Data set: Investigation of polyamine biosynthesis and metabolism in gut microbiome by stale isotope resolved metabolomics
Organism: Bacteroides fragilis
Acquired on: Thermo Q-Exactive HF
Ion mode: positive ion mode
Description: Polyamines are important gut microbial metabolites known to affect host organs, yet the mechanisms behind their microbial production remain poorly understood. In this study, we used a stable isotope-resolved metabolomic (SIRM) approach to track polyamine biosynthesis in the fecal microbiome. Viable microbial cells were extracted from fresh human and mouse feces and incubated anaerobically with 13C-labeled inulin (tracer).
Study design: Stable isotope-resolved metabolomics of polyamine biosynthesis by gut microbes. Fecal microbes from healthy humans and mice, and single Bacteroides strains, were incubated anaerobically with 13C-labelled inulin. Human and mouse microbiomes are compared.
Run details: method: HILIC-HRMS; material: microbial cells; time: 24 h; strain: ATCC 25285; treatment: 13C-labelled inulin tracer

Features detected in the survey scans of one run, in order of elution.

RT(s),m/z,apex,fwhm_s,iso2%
172,250.129,2.7e5,44,-
172,209.092,2.4e5,30,-
173,415.212,2.5e6,47,-
173,358.368,2.4e6,60,-
173,188.128,1.6e6,52,-
173,374.363,1.4e6,57,-
173,175.108,1.2e6,32,-
173,197.129,9.8e5,60,-
173,294.155,9.2e5,26,-
173,124.040,8.6e5,21,-
173,381.298,6.6e5,38,-
173,195.113,6.0e5,61,-
173,353.266,4.7e5,38,-
173,158.081,4.5e5,18,-
173,242.114,4.2e5,22,-
173,328.139,4.2e5,22,-
173,586.541,3.9e5,42,-
173,156.077,3.7e5,79,-
173,654.332,3.2e5,38,-
173,292.443,3.2e5,11,-
173,226.082,2.6e5,27,-
173,124.087,2.6e5,18,-
173,480.514,2.5e5,48,-
173,255.109,2.4e5,29,-
173,376.342,1.9e6,48,-
173,355.368,1.7e6,81,-
173,211.144,1.3e6,50,-
173,389.254,6.1e5,4,-
173,708.512,5.8e5,48,-
173,473.265,5.4e5,36,-
173,225.098,5.0e5,23,-
173,243.685,4.9e5,45,-
173,135.081,4.9e5,47,-
173,185.129,4.4e5,70,-
173,205.119,4.1e5,15,-
173,125.096,4.0e5,45,-
173,109.102,3.9e5,54,-
173,357.356,3.2e5,19,-
173,684.203,3.1e5,44,-
173,246.181,2.5e5,38,-
173,157.061,2.5e5,13,-
173,156.138,2.3e5,60,-
174,359.316,6.8e5,59,-
174,313.274,2.3e5,37,-
176,389.588,3.4e5,32,-
176,648.462,6.4e5,52,-
176,107.086,3.0e5,30,-
177,356.352,8.4e5,61,-
177,508.546,6.2e5,60,-
177,614.572,5.3e5,55,-
177,198.088,4.0e5,36,-
177,759.222,3.0e5,51,-
177,468.442,2.4e5,22,-
177,349.314,2.2e5,49,-
177,498.804,2.2e5,17,-
177,483.647,2.2e5,20,-
178,153.091,6.5e5,44,-
178,403.862,2.7e5,4,-
178,149.023,1.7e6,52,-
178,144.066,7.4e5,32,-
178,440.410,4.5e5,40,-
178,186.088,4.0e5,11,-
178,177.095,3.5e5,32,-
178,347.427,3.2e5,10,-
178,462.540,2.7e5,35,-
178,313.397,2.7e5,8,-
178,404.264,2.5e5,8,-
179,253.155,3.4e5,45,-
179,370.033,2.8e5,29,-
179,348.311,1.1e6,57,-
179,331.284,8.0e5,55,-
179,758.222,4.6e5,55,-
179,388.317,3.1e5,42,-
179,209.154,2.8e5,37,-
179,615.575,2.4e5,64,-
182,161.092,9.9e5,53,-
182,347.290,6.4e5,47,-
183,217.118,2.7e6,54,-
183,357.336,6.7e5,42,-
183,359.371,6.1e5,54,-
183,205.086,5.6e5,50,-
183,427.599,3.7e5,33,-
183,142.123,3.4e5,43,-
183,411.322,2.7e5,32,-
183,160.097,2.6e5,65,-
183,229.064,2.5e5,33,-
183,188.111,2.5e5,36,-
183,483.981,2.4e5,7,-
183,192.160,2.3e5,53,-
183,314.306,2.2e5,38,-
183,242.150,2.1e5,35,-
183,170.118,1.5e6,51,-
183,620.617,3.4e5,41,-
183,216.196,2.5e5,56,-
183,298.274,2.3e5,37,-
184,155.107,3.5e5,24,-
184,320.700,3.4e5,8,-
184,252.154,3.0e5,58,-
184,191.103,2.9e5,23,-
184,509.549,2.8e5,53,-
